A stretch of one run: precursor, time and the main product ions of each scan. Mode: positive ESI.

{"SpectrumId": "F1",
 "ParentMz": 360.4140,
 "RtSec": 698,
 "moz": [221.301, 273.306],
 "height": [18, 100]}

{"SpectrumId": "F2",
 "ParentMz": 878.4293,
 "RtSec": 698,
 "moz": [240.954, 326.314, 326.975, 345.189, 412.245, 412.919, 431.197, 498.801, 499.990, 517.197, 518.244, 584.351, 585.051, 586.063, 603.188, 604.332, 670.079, 670.871, 671.825, 689.190, 756.466, 757.114, 758.070, 775.177, 776.201, 843.014, 861.241, 862.264],
 "height": [31, 14, 51, 29, 14, 48, 52, 95, 13, 78, 14, 23, 71, 19, 47, 11, 12, 69, 32, 30, 15, 41, 17, 41, 11, 23, 100, 24]}

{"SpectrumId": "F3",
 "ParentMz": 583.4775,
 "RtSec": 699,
 "moz": [323.338, 382.302, 400.992, 440.308, 443.359, 456.526, 497.567, 501.334, 505.432, 510.913, 515.409, 518.389, 521.247, 522.325, 523.346, 524.570, 536.189, 537.368, 545.622, 546.789, 547.568, 548.479, 563.711, 564.562, 565.529, 566.545, 567.430, 581.518],
 "height": [5, 4, 6, 3, 4, 6, 8, 4, 8, 6, 5, 3, 21, 9, 10, 4, 4, 5, 7, 6, 6, 3, 21, 100, 60, 14, 6, 34]}

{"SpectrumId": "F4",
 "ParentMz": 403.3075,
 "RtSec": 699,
 "moz": [133.169, 151.161, 215.021, 251.202, 257.298, 265.132, 271.090, 327.331, 329.056, 331.409, 335.333, 341.114, 342.176, 343.168, 345.418, 355.194, 356.348, 358.412, 360.263, 365.435, 367.352, 368.357, 383.447, 384.430, 385.387, 386.259, 388.006, 401.443],
 "height": [5, 17, 5, 6, 4, 6, 5, 4, 10, 4, 8, 59, 20, 24, 5, 4, 18, 100, 10, 5, 5, 5, 26, 24, 65, 21, 19, 38]}

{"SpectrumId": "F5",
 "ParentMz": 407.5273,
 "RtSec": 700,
 "moz": [197.201, 223.222, 227.257, 263.281, 276.156, 321.289, 362.401, 363.371, 388.358, 389.203, 390.285, 391.424, 405.308],
 "height": [3, 5, 7, 9, 4, 3, 100, 15, 8, 22, 5, 6, 61]}

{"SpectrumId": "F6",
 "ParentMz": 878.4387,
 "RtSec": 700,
 "moz": [240.911, 259.129, 326.798, 328.009, 345.109, 412.821, 414.084, 431.200, 498.823, 499.949, 517.155, 518.197, 584.176, 584.998, 585.988, 603.182, 604.173, 670.386, 671.040, 672.122, 689.266, 756.915, 757.982, 775.269, 776.294, 843.163, 861.211, 862.353],
 "height": [45, 13, 99, 13, 35, 72, 11, 57, 100, 18, 80, 20, 10, 84, 21, 56, 17, 17, 85, 24, 40, 67, 19, 50, 14, 21, 100, 38]}

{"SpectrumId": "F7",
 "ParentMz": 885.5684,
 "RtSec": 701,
 "moz": [215.185, 229.119, 297.278, 339.208, 425.451, 429.248, 439.225, 443.284, 444.479, 457.381, 458.431, 525.509, 553.353, 571.457, 653.444, 657.465, 658.394, 671.423, 672.485, 739.485, 781.416, 785.568, 799.541, 800.517, 849.709, 850.706, 867.721, 868.694],
 "height": [11, 5, 10, 6, 6, 10, 7, 100, 14, 16, 5, 6, 5, 19, 9, 40, 9, 66, 13, 9, 7, 13, 40, 9, 12, 6, 20, 7]}

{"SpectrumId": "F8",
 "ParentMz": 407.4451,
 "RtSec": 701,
 "moz": [361.417, 362.372, 389.276, 405.265],
 "height": [100, 17, 3, 9]}

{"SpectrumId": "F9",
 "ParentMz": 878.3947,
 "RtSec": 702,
 "moz": [241.036, 326.352, 326.982, 345.174, 412.096, 412.974, 431.195, 498.812, 499.971, 517.221, 518.127, 584.339, 585.089, 586.178, 603.150, 604.286, 670.293, 671.012, 672.009, 689.188, 756.294, 757.130, 758.209, 775.230, 842.593, 843.201, 861.248, 862.337],
 "height": [29, 19, 65, 31, 15, 60, 50, 100, 15, 75, 13, 19, 79, 19, 48, 13, 22, 68, 27, 30, 13, 54, 16, 42, 10, 22, 86, 24]}

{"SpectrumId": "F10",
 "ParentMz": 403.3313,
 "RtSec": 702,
 "moz": [151.190, 173.200, 227.283, 240.273, 255.306, 263.192, 273.335, 278.939, 313.299, 319.365, 333.207, 339.420, 341.108, 342.074, 343.167, 344.154, 355.276, 356.392, 357.145, 358.415, 359.268, 367.415, 383.345, 385.370, 387.244, 388.222, 389.302, 401.347],
 "height": [11, 4, 5, 4, 6, 5, 4, 5, 5, 4, 4, 8, 38, 20, 13, 4, 4, 24, 13, 100, 14, 8, 21, 45, 4, 20, 4, 43]}

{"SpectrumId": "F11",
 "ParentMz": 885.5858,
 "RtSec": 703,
 "moz": [215.172, 297.213, 339.355, 407.335, 425.381, 429.381, 439.380, 443.343, 444.444, 457.365, 511.437, 525.483, 571.401, 639.552, 653.556, 654.543, 657.476, 658.580, 671.527, 672.517, 739.569, 781.534, 785.570, 799.561, 800.765, 849.654, 867.571, 868.597],
 "height": [11, 12, 7, 6, 11, 9, 8, 100, 15, 17, 7, 7, 21, 7, 7, 5, 58, 7, 79, 23, 11, 9, 15, 45, 18, 18, 19, 5]}

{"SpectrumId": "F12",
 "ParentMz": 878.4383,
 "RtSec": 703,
 "moz": [240.970, 326.855, 345.133, 412.850, 413.873, 431.192, 498.161, 498.940, 499.976, 517.156, 518.262, 584.389, 585.087, 586.105, 603.277, 604.322, 670.388, 671.040, 672.076, 689.153, 690.241, 757.042, 758.172, 775.175, 776.246, 843.218, 861.224, 862.386],
 "height": [31, 84, 42, 77, 12, 70, 14, 90, 12, 81, 15, 25, 94, 21, 58, 15, 18, 80, 17, 39, 14, 65, 21, 43, 18, 32, 100, 22]}

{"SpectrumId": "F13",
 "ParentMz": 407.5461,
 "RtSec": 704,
 "moz": [360.383, 361.368],
 "height": [100, 25]}

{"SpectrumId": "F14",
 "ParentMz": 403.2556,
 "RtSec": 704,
 "moz": [151.185, 238.276, 240.301, 257.174, 267.313, 275.212, 280.964, 327.384, 335.180, 341.046, 342.169, 343.315, 344.345, 355.315, 358.420, 359.156, 367.403, 369.205, 371.232, 374.281, 375.343, 383.434, 384.778, 385.461, 386.392, 387.762, 388.410, 401.472],
 "height": [6, 3, 3, 5, 7, 5, 4, 4, 4, 65, 15, 16, 5, 4, 100, 10, 13, 5, 4, 4, 3, 23, 34, 38, 14, 7, 7, 23]}

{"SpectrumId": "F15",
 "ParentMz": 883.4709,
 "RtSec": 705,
 "moz": [281.218, 367.287, 368.417, 453.383, 454.291, 481.512, 518.092, 519.393, 539.382, 540.443, 579.452, 587.081, 625.388, 626.499, 671.660, 672.604, 691.406, 711.455, 712.552, 713.474, 778.151, 797.364, 798.374, 799.470, 845.882, 863.980, 864.957, 881.592],
 "height": [14, 10, 6, 35, 11, 6, 7, 6, 80, 13, 9, 11, 71, 25, 8, 6, 6, 78, 15, 10, 6, 100, 35, 12, 10, 15, 14, 15]}

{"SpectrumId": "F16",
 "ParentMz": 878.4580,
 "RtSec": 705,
 "moz": [240.873, 259.103, 326.252, 326.981, 345.175, 412.814, 431.200, 498.366, 499.079, 500.079, 517.205, 518.235, 584.293, 585.006, 586.101, 603.187, 604.280, 670.241, 671.072, 672.147, 689.215, 757.025, 757.919, 775.259, 776.230, 843.255, 861.153, 862.218],
 "height": [43, 10, 14, 74, 37, 74, 57, 24, 71, 12, 88, 19, 24, 83, 21, 60, 14, 12, 99, 22, 40, 58, 21, 50, 16, 21, 100, 34]}

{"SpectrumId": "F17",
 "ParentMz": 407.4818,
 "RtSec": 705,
 "moz": [360.397, 361.379],
 "height": [100, 26]}

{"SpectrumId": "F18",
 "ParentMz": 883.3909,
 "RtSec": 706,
 "moz": [327.022, 328.085, 367.234, 453.311, 498.996, 539.333, 540.400, 579.711, 585.603, 586.627, 607.640, 625.330, 626.393, 627.534, 671.934, 673.978, 711.359, 712.412, 759.208, 797.469, 798.448, 799.262, 845.369, 846.478, 847.584, 863.991, 865.361, 881.723],
 "height": [7, 5, 9, 38, 7, 65, 15, 9, 11, 6, 6, 70, 19, 8, 6, 7, 69, 16, 5, 100, 41, 7, 6, 9, 6, 17, 15, 27]}

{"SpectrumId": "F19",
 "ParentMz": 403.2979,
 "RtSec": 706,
 "moz": [133.170, 151.170, 155.101, 245.037, 257.309, 285.170, 291.321, 298.272, 299.307, 319.330, 325.208, 329.166, 333.338, 334.727, 341.101, 342.214, 343.281, 344.319, 345.401, 356.365, 357.373, 358.433, 367.276, 373.242, 375.170, 384.470, 385.349, 401.378],
 "height": [4, 7, 5, 3, 3, 6, 3, 4, 4, 4, 4, 5, 7, 4, 56, 15, 9, 4, 4, 18, 3, 100, 7, 5, 5, 10, 32, 22]}

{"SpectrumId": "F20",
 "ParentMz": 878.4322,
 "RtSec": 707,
 "moz": [241.033, 326.880, 327.977, 345.284, 412.314, 412.949, 413.876, 431.163, 498.168, 499.042, 499.948, 517.188, 518.343, 584.222, 584.977, 586.125, 603.293, 670.946, 672.129, 689.308, 756.380, 757.068, 758.175, 775.250, 776.216, 843.160, 861.161, 862.219],
 "height": [32, 65, 8, 25, 14, 40, 9, 46, 15, 67, 16, 71, 10, 10, 75, 18, 50, 100, 22, 27, 9, 40, 14, 40, 10, 16, 81, 20]}

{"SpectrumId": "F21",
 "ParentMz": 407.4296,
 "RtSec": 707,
 "moz": [360.285, 361.392, 362.412],
 "height": [100, 27, 4]}

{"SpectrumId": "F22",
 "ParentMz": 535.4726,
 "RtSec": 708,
 "moz": [133.064, 155.138, 177.136, 183.209, 221.229, 265.282, 283.258, 284.319, 297.353, 341.331, 385.306, 386.380, 447.436, 448.468, 491.501],
 "height": [34, 2, 34, 2, 8, 10, 100, 12, 8, 59, 26, 8, 15, 4, 14]}

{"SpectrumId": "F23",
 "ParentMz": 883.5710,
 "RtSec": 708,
 "moz": [281.183, 367.385, 453.338, 499.221, 500.428, 539.329, 540.301, 579.773, 583.386, 585.389, 587.216, 625.323, 626.372, 669.696, 671.590, 672.993, 711.513, 712.423, 797.365, 798.428, 799.517, 846.727, 849.561, 863.619, 864.277, 865.534, 866.542, 881.567],
 "height": [8, 11, 40, 13, 7, 69, 16, 10, 6, 6, 8, 71, 15, 8, 10, 8, 66, 25, 100, 49, 8, 7, 16, 9, 21, 13, 7, 30]}

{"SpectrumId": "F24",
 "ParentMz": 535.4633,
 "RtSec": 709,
 "moz": [117.049, 133.114, 155.097, 177.174, 195.221, 221.157, 239.212, 253.218, 265.245, 283.247, 284.342, 297.337, 341.324, 342.426, 385.281, 386.355, 447.430, 448.493, 491.474, 492.543],
 "height": [2, 38, 2, 31, 6, 10, 4, 3, 8, 100, 10, 9, 63, 10, 30, 6, 15, 4, 13, 4]}

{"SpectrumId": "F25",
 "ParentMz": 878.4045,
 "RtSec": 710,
 "moz": [240.921, 326.308, 326.923, 345.211, 412.875, 431.132, 498.321, 498.981, 499.927, 517.210, 518.285, 584.438, 585.057, 586.011, 603.201, 604.161, 670.329, 671.000, 671.952, 689.282, 757.015, 758.229, 775.205, 776.200, 843.042, 860.669, 861.301, 862.224],
 "height": [52, 27, 68, 45, 81, 71, 19, 99, 19, 93, 21, 23, 100, 25, 70, 17, 20, 99, 36, 46, 73, 27, 52, 24, 27, 21, 97, 36]}

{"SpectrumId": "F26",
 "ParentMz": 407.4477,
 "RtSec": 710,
 "moz": [360.372, 361.418, 362.415],
 "height": [100, 23, 3]}

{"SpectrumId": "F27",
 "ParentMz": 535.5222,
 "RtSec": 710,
 "moz": [161.147, 169.174, 177.210, 221.176, 239.213, 253.294, 265.151, 283.236, 284.329, 297.352, 341.255, 342.331, 385.317, 386.231, 447.448, 448.543, 491.527, 492.491, 516.500, 517.501, 533.408],
 "height": [3, 2, 34, 10, 5, 2, 10, 100, 14, 7, 52, 12, 29, 8, 16, 5, 13, 4, 3, 2, 7]}

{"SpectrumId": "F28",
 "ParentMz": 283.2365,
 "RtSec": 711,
 "moz": [133.137, 134.121, 151.147, 177.214, 178.139, 239.239, 265.285, 266.318],
 "height": [100, 6, 4, 99, 15, 17, 10, 5]}

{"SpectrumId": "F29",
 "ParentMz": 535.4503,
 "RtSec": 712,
 "moz": [169.072, 177.229, 195.241, 221.217, 239.170, 265.232, 283.194, 284.202, 297.325, 298.353, 341.288, 342.332, 385.330, 386.221, 447.515, 491.532],
 "height": [2, 31, 5, 9, 3, 9, 100, 10, 6, 2, 53, 11, 27, 5, 15, 15]}

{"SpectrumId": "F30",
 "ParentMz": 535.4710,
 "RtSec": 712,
 "moz": [133.086, 177.139, 178.207, 195.200, 221.251, 239.181, 253.229, 265.281, 283.256, 284.329, 297.336, 341.361, 342.338, 385.292, 386.375, 447.409, 491.437, 492.455, 517.488, 533.500],
 "height": [37, 33, 3, 4, 11, 4, 4, 11, 100, 12, 8, 52, 12, 25, 9, 17, 13, 5, 2, 5]}

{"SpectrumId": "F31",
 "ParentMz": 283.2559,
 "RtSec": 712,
 "moz": [89.061, 133.168, 134.121, 177.129, 178.198, 195.239, 221.093, 265.300],
 "height": [55, 100, 6, 95, 5, 13, 13, 12]}

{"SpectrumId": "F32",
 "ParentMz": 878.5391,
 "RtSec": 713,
 "moz": [241.124, 259.248, 326.933, 345.229, 412.315, 412.915, 431.223, 498.281, 498.928, 499.797, 517.109, 518.200, 584.867, 585.983, 603.297, 670.419, 671.055, 672.155, 689.167, 690.261, 756.195, 757.088, 758.119, 775.276, 776.348, 843.032, 861.161, 862.194],
 "height": [23, 10, 73, 24, 16, 49, 54, 18, 65, 17, 74, 17, 98, 19, 55, 18, 79, 23, 32, 10, 12, 50, 15, 49, 14, 22, 100, 24]}

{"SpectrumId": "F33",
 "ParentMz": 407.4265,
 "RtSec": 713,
 "moz": [360.341],
 "height": [100]}

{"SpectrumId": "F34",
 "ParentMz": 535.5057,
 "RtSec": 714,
 "moz": [178.214, 195.137, 221.236, 239.144, 253.187, 265.113, 283.187, 284.248, 297.320, 341.229, 342.356, 385.272, 386.257, 447.475, 491.556],
 "height": [3, 5, 9, 4, 3, 10, 100, 13, 8, 51, 10, 26, 6, 16, 14]}

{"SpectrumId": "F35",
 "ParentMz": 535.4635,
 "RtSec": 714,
 "moz": [133.091, 134.096, 177.136, 178.113, 221.278, 239.256, 253.244, 265.307, 283.254, 284.311, 297.356, 341.321, 385.306, 386.411, 447.402, 448.454, 491.432, 492.398, 533.459],
 "height": [38, 2, 33, 2, 10, 4, 4, 9, 100, 11, 6, 51, 30, 6, 15, 4, 13, 4, 3]}

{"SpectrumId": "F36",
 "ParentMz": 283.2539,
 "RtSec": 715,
 "moz": [89.070, 131.152, 133.097, 177.165, 178.160, 195.075, 196.165, 239.217, 265.064],
 "height": [56, 5, 92, 100, 7, 24, 3, 16, 4]}

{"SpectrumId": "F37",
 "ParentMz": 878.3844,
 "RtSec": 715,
 "moz": [240.854, 326.842, 345.208, 412.916, 414.007, 431.252, 498.321, 498.932, 499.825, 517.178, 518.202, 584.124, 584.975, 585.918, 603.262, 604.237, 670.796, 672.096, 689.191, 756.949, 758.141, 775.246, 776.339, 842.390, 843.210, 844.076, 861.078, 862.247],
 "height": [40, 82, 28, 59, 12, 56, 23, 66, 19, 73, 14, 14, 90, 23, 54, 15, 99, 21, 42, 71, 13, 42, 15, 12, 20, 12, 100, 28]}

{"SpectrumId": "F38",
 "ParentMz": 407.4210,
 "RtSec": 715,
 "moz": [360.447, 361.447, 405.478],
 "height": [100, 21, 2]}

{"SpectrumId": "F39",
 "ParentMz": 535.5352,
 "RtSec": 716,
 "moz": [141.161, 155.109, 169.182, 177.225, 178.150, 195.188, 221.222, 239.268, 253.271, 265.108, 283.193, 284.276, 341.288, 342.322, 385.292, 386.350, 447.495, 448.538, 491.499, 492.602],
 "height": [2, 3, 3, 30, 4, 4, 7, 3, 3, 9, 100, 10, 53, 9, 30, 7, 13, 5, 13, 3]}

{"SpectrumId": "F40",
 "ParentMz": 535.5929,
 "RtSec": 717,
 "moz": [133.047, 134.138, 169.206, 177.113, 178.150, 195.161, 221.186, 239.223, 253.238, 265.208, 283.277, 284.293, 297.335, 341.353, 342.356, 385.368, 386.424, 447.409, 448.505, 491.469, 492.523, 533.498],
 "height": [38, 2, 2, 36, 3, 3, 11, 3, 4, 10, 100, 14, 7, 53, 10, 31, 7, 15, 5, 12, 4, 3]}

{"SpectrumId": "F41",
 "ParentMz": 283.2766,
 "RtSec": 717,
 "moz": [133.178, 134.112, 177.191, 178.160, 195.198, 196.162, 239.203, 240.300, 265.157],
 "height": [69, 4, 100, 8, 20, 4, 7, 3, 12]}

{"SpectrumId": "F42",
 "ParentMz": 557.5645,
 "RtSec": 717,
 "moz": [125.167, 211.204, 240.137, 241.114, 281.306, 297.334, 338.974, 363.090, 429.336, 457.549, 477.352, 497.453, 500.407, 521.309, 522.384, 523.291, 537.388, 538.521, 539.576, 540.466, 541.418, 555.511],
 "height": [2, 2, 2, 2, 2, 4, 2, 3, 5, 2, 5, 2, 3, 4, 6, 3, 5, 100, 26, 8, 7, 27]}

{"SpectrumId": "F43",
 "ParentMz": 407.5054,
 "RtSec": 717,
 "moz": [360.344, 361.337],
 "height": [100, 23]}

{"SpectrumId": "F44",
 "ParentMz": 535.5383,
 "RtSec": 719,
 "moz": [133.144, 177.166, 195.163, 221.226, 239.225, 253.226, 265.174, 283.178, 284.254, 297.311, 341.266, 342.418, 385.240, 386.359, 447.420, 448.416, 491.515, 492.484],
 "height": [35, 30, 4, 8, 3, 4, 10, 100, 9, 9, 50, 9, 26, 8, 13, 4, 13, 4]}

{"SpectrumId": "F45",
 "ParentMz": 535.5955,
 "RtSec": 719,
 "moz": [133.088, 134.117, 169.203, 177.095, 178.117, 221.146, 239.161, 253.138, 265.222, 283.222, 284.337, 341.315, 342.319, 385.283, 386.347, 447.447, 448.536, 491.447, 492.555, 533.539],
 "height": [39, 3, 2, 35, 2, 9, 3, 4, 10, 100, 12, 51, 11, 32, 8, 15, 4, 12, 5, 3]}

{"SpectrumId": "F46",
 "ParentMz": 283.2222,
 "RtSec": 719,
 "moz": [90.118, 133.174, 174.955, 177.123, 195.188, 221.050, 222.035, 239.238, 265.289],
 "height": [3, 92, 2, 100, 14, 11, 2, 10, 23]}

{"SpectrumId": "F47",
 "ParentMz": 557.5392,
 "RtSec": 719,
 "moz": [215.172, 241.192, 281.225, 297.311, 298.298, 343.314, 371.306, 429.350, 477.559, 497.327, 521.332, 522.480, 523.367, 532.349, 538.338, 539.389, 540.431, 541.483, 555.545],
 "height": [3, 3, 3, 2, 3, 3, 3, 2, 5, 3, 5, 2, 2, 3, 100, 20, 9, 10, 22]}

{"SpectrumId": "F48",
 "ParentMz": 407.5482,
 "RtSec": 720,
 "moz": [360.387, 361.374],
 "height": [100, 24]}

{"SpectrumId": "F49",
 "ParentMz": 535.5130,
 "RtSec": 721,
 "moz": [133.111, 134.173, 177.132, 195.132, 221.096, 239.238, 253.190, 265.185, 283.295, 284.356, 298.360, 341.345, 342.420, 385.320, 447.463, 448.346, 491.423, 492.522],
 "height": [35, 2, 33, 3, 9, 3, 4, 9, 100, 10, 2, 53, 8, 28, 15, 3, 11, 5]}

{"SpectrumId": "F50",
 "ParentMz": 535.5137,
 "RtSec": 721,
 "moz": [133.149, 134.111, 177.125, 178.181, 195.205, 221.111, 239.206, 253.123, 265.213, 283.264, 284.334, 297.329, 341.342, 385.371, 386.428, 447.431, 491.433, 492.539, 533.410],
 "height": [41, 3, 34, 3, 5, 9, 4, 2, 8, 100, 12, 8, 50, 29, 6, 18, 11, 4, 3]}

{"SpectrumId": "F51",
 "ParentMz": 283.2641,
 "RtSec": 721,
 "moz": [133.111, 133.924, 221.131, 239.256, 265.304],
 "height": [100, 3, 9, 9, 13]}

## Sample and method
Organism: Halococcoides cellulosivorans
Instrument: LTQ XL
Study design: Intact polar lipids of halo(alkali)philic archaea from hypersaline lakes were profiled, one run per strain. The design is a survey of lipid composition across species, with no experimental treatment.
Material: archaeal biomass lipid extract
Setting: hypersaline lake isolate
Dataset: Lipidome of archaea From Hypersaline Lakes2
